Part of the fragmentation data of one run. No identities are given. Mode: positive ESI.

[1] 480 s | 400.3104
vs (> 50 %): 98.9775 157.9884 171.1004 171.1316 184.0704 218.1015 245.1835 337.2146 361.1230 366.3968 380.3239. s (15–50 %): 153.0527 281.1016 354.2319.

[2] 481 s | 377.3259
vs (> 50 %): 182.0821. s (15–50 %): 80.9476 112.1071 122.0929 133.0818 143.0822 155.0585 183.0856 185.0780 195.1249 233.1029 316.2341 329.2036 363.2070.

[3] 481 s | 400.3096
vs (> 50 %): 96.0836 113.1282 117.9918 119.0826 130.0575 139.1113 172.0819 175.9867 183.1172 255.1720 285.1922 305.1412 311.2904 329.3371.

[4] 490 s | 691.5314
vs (> 50 %): 184.0718 550.5220 551.5161. s (15–50 %): 69.9318 163.1395 199.0436 237.2164 280.2591 293.0137 364.2843 549.4885. m (4–15 %): 108.0879 149.1334 325.2701.

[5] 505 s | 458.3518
vs (> 50 %): 458.3477. s (15–50 %): 99.0762 162.9920 169.0468 169.0804 184.0728 186.0772 193.1529 322.1685 325.3069 379.3275 382.3495 383.3569 437.4642.

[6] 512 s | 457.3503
vs (> 50 %): 457.3506. s (15–50 %): 86.0942 259.2437 325.3075. m (4–15 %): 120.1090 121.0958 154.1985 183.1014 186.0208 207.0570 222.0475 241.1478 264.2673 334.8040.

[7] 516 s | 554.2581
vs (> 50 %): 554.2577. s (15–50 %): 419.1803 419.2378. m (4–15 %): 109.0987 111.1095 133.0856 133.1026 243.1425 245.0774 279.0785 308.1139 375.7588 406.4482 411.4006.

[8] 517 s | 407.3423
vs (> 50 %): 407.3408. s (15–50 %): 184.0704. m (4–15 %): 147.1131 182.0833 183.0949 195.0894 209.1042 226.0135 263.2566 264.2682 265.1695. w (≤ 4 %): 203.0347 212.8260 396.9190.

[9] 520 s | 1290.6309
vs (> 50 %): 637.3056. s (15–50 %): 638.3108 654.3328 659.2889. m (4–15 %): 637.1068 637.4081 639.3148 655.3335 660.2965 1274.5822. w (≤ 4 %): 405.4321 582.2550 637.2059 660.3965.

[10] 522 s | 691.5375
vs (> 50 %): 184.0724. s (15–50 %): 549.4876 550.5205 551.5222. m (4–15 %): 81.0661 86.0908 95.0792 140.0113 185.0734 266.2558 532.5114 540.4492 552.5345 553.5415.

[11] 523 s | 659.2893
vs (> 50 %): 659.2885. s (15–50 %): 184.0723 527.1967. m (4–15 %): 109.0970 121.0960 135.0989 138.0517 264.2713 280.2531 415.3063 530.1604 582.2754 583.2500 639.3079.

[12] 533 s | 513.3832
vs (> 50 %): 248.1268 266.1374. s (15–50 %): 89.0558 149.0629 203.1254 213.0726 220.1333 230.1143 249.1263 261.1097 309.2040 322.2001 456.3112 513.3852.

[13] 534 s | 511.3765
vs (> 50 %): 202.1233 230.1181 248.1269. s (15–50 %): 97.0253 149.0617 174.1307 175.1095 203.1251 210.0744 220.1357 231.1215 249.1255 266.1352 283.2757.

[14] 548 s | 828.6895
vs (> 50 %): 184.0719. m (4–15 %): 185.0759 252.2704 264.2667 384.3884 551.5156 573.4908 630.6193 648.6274 687.6173 771.4874. w (≤ 4 %): 146.9840 645.4750 772.4894.

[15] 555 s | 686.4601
vs (> 50 %): 184.0731 279.1214 445.1859 446.1904. s (15–50 %): 149.0538 279.0325 280.1280 335.1843 415.1758 502.2427 549.4904 569.4462 617.5280 686.4647.

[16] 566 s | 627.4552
vs (> 50 %): 266.1377 308.1461. s (15–50 %): 101.0678 121.1002 216.1351 244.1295 251.0879 262.1464 263.2085 290.1360 309.1553 326.1657 365.2110 405.2198.

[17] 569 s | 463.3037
vs (> 50 %): 463.3037. s (15–50 %): 141.0526 351.1801. m (4–15 %): 105.0650 113.0557 116.0437 142.0626 162.1307 225.0763 226.1273 269.1010 352.1819 352.3976 403.2773.

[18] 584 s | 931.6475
vs (> 50 %): 477.3193. s (15–50 %): 478.3226. m (4–15 %): 147.0050 171.0622 178.1246 179.1182 269.0002 479.3244 776.9377 782.5764 783.5843 788.5055 929.5616 929.7407.

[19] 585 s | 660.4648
vs (> 50 %): 223.1401 599.4373 600.4468 660.4625. s (15–50 %): 177.0928 269.1499 333.1469 334.1239 353.2089 375.1822 381.2764 522.4866 547.3341 577.4635.

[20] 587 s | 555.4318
vs (> 50 %): 236.1274. s (15–50 %): 166.0963 179.0673 190.1203 254.1379 280.2624 391.2820 411.3972. m (4–15 %): 163.1347 167.0346 172.1187 208.1294 257.1342 443.2929.

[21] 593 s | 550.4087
vs (> 50 %): 248.1269 337.2475. s (15–50 %): 122.0689 158.0934 197.1260 202.1202 225.1230 243.1335 264.2660 266.1335 309.2573 355.2589 467.3895. m (4–15 %): 234.1050.

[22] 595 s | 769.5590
vs (> 50 %): 184.0715 627.5327. s (15–50 %): 89.0558 146.9805 164.0034 185.0729 628.5304 629.5486 721.4786 758.5653 759.5737 760.5727 766.5362. m (4–15 %): 630.5484.

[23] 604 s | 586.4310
vs (> 50 %): 181.0473 193.0461 207.0633 213.0755 253.0690. s (15–50 %): 147.0382 149.0605 163.0733 209.0776 211.0601 235.0579 263.1264 285.1345 545.3545.

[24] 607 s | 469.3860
vs (> 50 %): 469.3858. w (≤ 4 %): 109.0966 121.0977 137.0929 148.1104 263.9631 273.9977 305.8326 324.8288 325.7789 330.0482 355.3510 393.1808 421.3179.

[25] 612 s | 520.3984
vs (> 50 %): 250.1436. s (15–50 %): 121.0989 190.1187 191.1000 200.8255 232.1268 251.1432 252.1549 278.1381 279.1403 296.1452 408.2679 518.4039 520.4016.

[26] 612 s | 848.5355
vs (> 50 %): 184.0707 780.5517. s (15–50 %): 146.9811 185.0759 433.2273 597.4852 661.6157 721.4699 723.4947 781.5557 782.5681 783.5642 846.6189. m (4–15 %): 282.9944.

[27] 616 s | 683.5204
vs (> 50 %): 251.0903 269.1022. s (15–50 %): 205.0845 233.0816 244.1322 280.1574 290.1368 306.1299 308.1517 309.1516 311.1132 325.1663 326.1660. m (4–15 %): 626.4513.

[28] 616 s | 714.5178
vs (> 50 %): 184.0736 575.5037 577.5200. s (15–50 %): 265.0701 279.0931 576.5075 712.6453. m (4–15 %): 97.1000 185.0681 218.1699 265.2505 307.0799 308.0867 313.2678.

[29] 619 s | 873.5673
vs (> 50 %): 873.5633. s (15–50 %): 104.0996 184.0754 261.2068 268.0047 281.9814 283.9953 341.1342 450.0665 737.5345 804.5601 806.5811 813.5428 869.5825.

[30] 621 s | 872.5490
vs (> 50 %): 872.5510. s (15–50 %): 184.0697. m (4–15 %): 97.0970 125.0720 181.1000 185.1053 268.0158 284.0030 303.2242 390.1944 599.5029 608.5027 748.4937 793.5790.

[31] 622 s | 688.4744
vs (> 50 %): 688.4709. s (15–50 %): 233.0776 251.0908 269.1037 308.1506 549.4858 550.4860 686.4645 686.5974. m (4–15 %): 184.0681 311.1088 519.2897 576.3494 628.4551.

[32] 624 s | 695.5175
vs (> 50 %): 320.1480. s (15–50 %): 274.1438 302.1390 321.1506. m (4–15 %): 184.0711 228.1351 246.1548 256.1325 292.1518 338.1635 376.2132 394.2267 632.4462 693.4623.

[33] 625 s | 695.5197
vs (> 50 %): 320.1479. s (15–50 %): 321.1524. m (4–15 %): 184.0707 246.1468 256.1332 274.1456 284.1267 292.1548 302.1382 303.1376 322.1547 376.2125 377.2196 394.2197.

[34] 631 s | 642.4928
vs (> 50 %): 181.0478 253.0695. s (15–50 %): 163.0734 179.0686 181.0813 182.0511 207.0606 209.0847 225.0685 235.0586 254.0748. m (4–15 %): 235.1077 243.2855 467.3672.

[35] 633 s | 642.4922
vs (> 50 %): 181.0482 253.0710. s (15–50 %): 163.0734 181.0792 207.0637 209.0726 225.0770 235.0582 235.0882 271.0791 283.2688 313.2769 383.2048 604.6498.

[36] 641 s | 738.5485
vs (> 50 %): 738.5505. s (15–50 %): 184.0722. m (4–15 %): 120.9623 185.0740 348.1450 549.4952 577.5140 599.5054 600.4993 735.5416. w (≤ 4 %): 95.0867 306.2748 734.4749 734.5688.

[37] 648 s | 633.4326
vs (> 50 %): 633.4343. s (15–50 %): 264.2674 409.1823 521.3088 523.3134. m (4–15 %): 101.0692 133.0845 138.1333 141.1755 195.0590 263.1665 333.2237 522.3074 594.5018.

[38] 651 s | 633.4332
vs (> 50 %): 633.4341. s (15–50 %): 169.0455 195.0625 241.0685 521.3143 523.3152. m (4–15 %): 141.0857 150.0622 158.0935 159.1124 223.0658 242.0623 265.2700 291.1928.

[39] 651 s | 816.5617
vs (> 50 %): 184.0728 323.1127 816.5558. s (15–50 %): 241.0860 259.0928 277.1053 283.1186 287.0856 305.1007 379.1759 380.1790 391.2839 453.2446 759.5129.

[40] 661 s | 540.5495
vs (> 50 %): 540.5512. s (15–50 %): 195.2453 281.2927 282.2775 283.2827 284.2870 299.3023 538.5285. m (4–15 %): 142.0344 143.1168 209.0731 249.1250 300.3002 446.9005.

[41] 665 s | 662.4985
vs (> 50 %): 662.5029. s (15–50 %): 264.2689 311.2467 468.4227 550.3710 551.3721 552.3792. m (4–15 %): 111.1165 133.1011 197.0331 255.2561 309.1809 421.3085 660.6387.

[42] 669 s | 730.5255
vs (> 50 %): 184.0702 294.1304 730.5273. s (15–50 %): 117.0935 230.1360 248.1272 297.0958 312.1433 353.1552 391.2784 417.3045 477.3174 589.5467 673.4692.

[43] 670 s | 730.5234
vs (> 50 %): 184.0712. s (15–50 %): 215.0681 239.0918 279.0856 280.0915 294.1317 295.1322 297.0943 391.2798 730.5295. m (4–15 %): 101.0712 540.3467 728.5352 728.6318.

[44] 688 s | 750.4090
vs (> 50 %): 320.1516 709.3821. s (15–50 %): 321.1533 338.1625 710.3847 711.3821 712.3870 747.5015. m (4–15 %): 246.1519 251.0921 302.1395 450.2927 688.5157 748.5262.

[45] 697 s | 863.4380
vs (> 50 %): 863.4367. s (15–50 %): 119.0838 428.2531 861.5726. m (4–15 %): 120.0845 124.0814 129.0515 316.3093 421.1887 427.2525 429.2521 430.2306 573.3115 574.3147.

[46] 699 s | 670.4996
vs (> 50 %): 670.4998. s (15–50 %): 558.3726 559.3823. m (4–15 %): 93.0677 177.1411 193.0868 221.0854 239.0902 250.1292 265.2695 283.2753 506.3296 557.0708 668.6039.

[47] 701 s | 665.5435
vs (> 50 %): 204.1358 276.1197. s (15–50 %): 135.0775 147.1103 174.1250 202.1200 248.1284 277.1244 294.1298 662.4662 663.4786. m (4–15 %): 121.0629 175.1105 264.2692.

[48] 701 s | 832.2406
vs (> 50 %): 355.0676. s (15–50 %): 239.0983 240.0924 300.0602 356.0663 357.0673 359.0211 577.1063 832.2307. m (4–15 %): 372.1219 373.0813 431.0805 519.1391 577.1552.

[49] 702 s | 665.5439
vs (> 50 %): 204.1357 276.1211. s (15–50 %): 121.0589 174.1216 205.1386 250.1399 277.1297 294.1328. m (4–15 %): 105.0688 203.1277 234.9669 248.1271 264.2694 558.3740.

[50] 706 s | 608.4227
vs (> 50 %): 608.4241. m (4–15 %): 87.0380 101.0677 169.1568 279.2334 284.3021 311.3068 341.3888 353.2708 421.8354 535.3564 605.4839 605.5895 606.5499.

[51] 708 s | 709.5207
vs (> 50 %): 124.0847. m (4–15 %): 97.1001 125.0871 164.0020 165.0066 185.1628 205.0885 220.2272 285.2440 577.0346 586.4351 595.4199 644.6112 706.5179.

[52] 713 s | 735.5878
vs (> 50 %): 184.0719 391.2599. s (15–50 %): 120.9611 164.0063 280.1302 368.3831 392.2700 409.2700 494.4017 521.3925 522.3947 577.5741 651.5330 735.5808.

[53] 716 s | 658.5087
vs (> 50 %): 658.5093. s (15–50 %): 80.9498 161.0419 179.1051 218.9221 255.0525 282.2970 311.2600 319.2305 375.2528 376.2500 431.2974 547.4360 656.2153.

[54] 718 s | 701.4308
vs (> 50 %): 645.3662. s (15–50 %): 184.0703 646.3695. m (4–15 %): 207.0568 339.2889 497.2777 558.4798 568.3412 576.4872 577.5073 624.3751 647.3800 699.4588 699.6345.

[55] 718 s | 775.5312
vs (> 50 %): 775.5312. s (15–50 %): 146.9770 184.0709 285.0972 771.5662. m (4–15 %): 200.1304 209.1847 267.0821 267.1315 290.0776 336.2202 597.4796 772.6078 773.5746.

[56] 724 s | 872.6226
vs (> 50 %): 323.1147 872.6232. s (15–50 %): 141.1572 277.2106 305.1031 324.1151 362.1581 379.1728 806.5690 816.5518 870.6143. m (4–15 %): 245.0792 510.3432 704.5666.

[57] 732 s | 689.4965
vs (> 50 %): 689.5007. s (15–50 %): 67.0854 167.0016 239.0625 549.4884 577.3676 686.5662 686.6240. m (4–15 %): 95.0791 150.0601 155.0120 238.8631 447.4596 551.5222.

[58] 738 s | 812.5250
vs (> 50 %): 184.0717. s (15–50 %): 146.9768 185.0779 207.9971 297.0944 809.5948 809.7225 810.5973. m (4–15 %): 184.0992 186.0789 216.9597 227.1266 385.3090 648.4702.

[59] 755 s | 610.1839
vs (> 50 %): 239.0935 285.0096 355.0703 356.0692. s (15–50 %): 149.0430 221.0825 240.0922 266.9989 299.0611 300.0597 357.0638 358.0620 418.9963. m (4–15 %): 167.0537.

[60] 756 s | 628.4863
vs (> 50 %): 560.4983. s (15–50 %): 313.2726 561.5051. m (4–15 %): 212.0378 297.2755 312.1575 338.2753 477.1599 480.3042 528.7409 542.4732 562.5113 625.3315 626.5758.

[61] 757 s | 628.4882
vs (> 50 %): 560.5020. s (15–50 %): 561.5017. m (4–15 %): 109.0946 162.0519 162.9921 172.9749 225.0639 275.2264 307.1900 355.2874 424.4452 561.2166 562.5050 626.5967.

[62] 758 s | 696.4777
vs (> 50 %): 560.5016. s (15–50 %): 561.5041 562.5115. m (4–15 %): 163.0723 164.0069 207.0601 220.9620 253.0690 264.2659 311.2915 357.0931 555.3661 639.4927 694.6302.

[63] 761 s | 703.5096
vs (> 50 %): 703.5101. s (15–50 %): 184.0702. m (4–15 %): 141.8183 166.0928 185.0728 203.2299 282.2456 304.2564 335.2143 339.2846 479.2656 560.4980 561.4913 591.3783.

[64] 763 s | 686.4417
vs (> 50 %): 560.4994 561.5022. s (15–50 %): 241.0636 253.0674 321.2162 359.2696 549.4941 562.5038 562.6577. m (4–15 %): 280.2682 347.1654 470.0469 576.4914 683.5971.

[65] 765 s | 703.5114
vs (> 50 %): 703.5123. s (15–50 %): 591.3881. m (4–15 %): 184.0713 479.2619 592.3918. w (≤ 4 %): 179.0671 253.0693 254.0714 304.1560 322.1606 350.1530 434.2820 462.2748 462.3089.

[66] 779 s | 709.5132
vs (> 50 %): 495.2636 551.3293 607.3864 663.4504 664.4562. s (15–50 %): 496.2652 552.3312 608.3897. m (4–15 %): 99.1139 439.2008 440.2099 553.3351 608.4458 609.3934.

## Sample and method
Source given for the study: Homo sapiens
MS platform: maXis
Preparation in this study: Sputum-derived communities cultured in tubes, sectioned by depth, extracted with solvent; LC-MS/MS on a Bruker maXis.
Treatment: untreated
Material: sputum culture section
Project: 3D WinCF Tubes
Tags: cystic fibrosis
